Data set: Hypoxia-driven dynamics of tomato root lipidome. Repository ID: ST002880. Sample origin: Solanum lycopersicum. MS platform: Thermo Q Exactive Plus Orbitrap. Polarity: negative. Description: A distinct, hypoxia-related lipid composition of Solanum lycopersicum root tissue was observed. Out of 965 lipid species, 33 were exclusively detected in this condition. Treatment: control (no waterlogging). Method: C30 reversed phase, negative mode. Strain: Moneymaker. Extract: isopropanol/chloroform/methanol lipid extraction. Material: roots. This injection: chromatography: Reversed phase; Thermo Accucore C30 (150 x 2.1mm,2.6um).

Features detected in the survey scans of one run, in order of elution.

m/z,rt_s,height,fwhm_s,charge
146.9222,1020,9.8e4,23,-
127.0386,1023,6.5e4,4,-
113.0234,1024,1.9e5,4,-
714.5065,1025,7.0e4,8,-
932.6748,1025,2.9e5,10,1
112.9800,1025,1.6e5,12,-
113.9248,1026,3.3e5,5,-
112.9460,1026,1.6e5,4,-
134.8935,1026,4.8e5,3,-
112.9449,1027,1.7e5,8,-
158.9895,1027,1.3e5,14,-
113.0227,1028,1.9e5,6,-
115.9150,1028,6.3e4,12,-
113.9248,1028,3.9e5,2,-
117.9176,1029,2.1e5,7,-
134.9205,1030,9.1e4,7,-
112.9802,1030,1.9e5,11,-
127.0386,1030,5.9e4,7,-
160.9343,1032,8.6e4,16,-
115.9152,1032,6.8e4,9,-
115.8785,1032,5.8e4,11,-
134.9204,1033,9.5e4,5,-
113.9248,1034,4.4e5,11,-
160.9172,1034,2.1e5,91,-
335.8558,1034,6.9e4,21,-
142.9277,1035,4.2e5,20,-
117.9176,1035,2.9e5,14,-
112.9805,1035,1.9e5,12,-
115.9151,1035,7.3e4,11,-
115.9598,1036,5.9e4,8,-
127.0386,1037,6.0e4,7,-
199.8502,1037,8.3e4,17,-
115.9154,1037,6.2e4,16,-
115.8791,1037,6.1e4,12,-
134.9205,1038,9.5e4,5,-
575.3928,1038,6.6e4,8,1
142.9277,1039,4.1e5,8,-
461.3999,1039,2.4e5,10,1
160.9172,1039,2.1e5,20,-
303.8983,1039,1.1e5,13,-
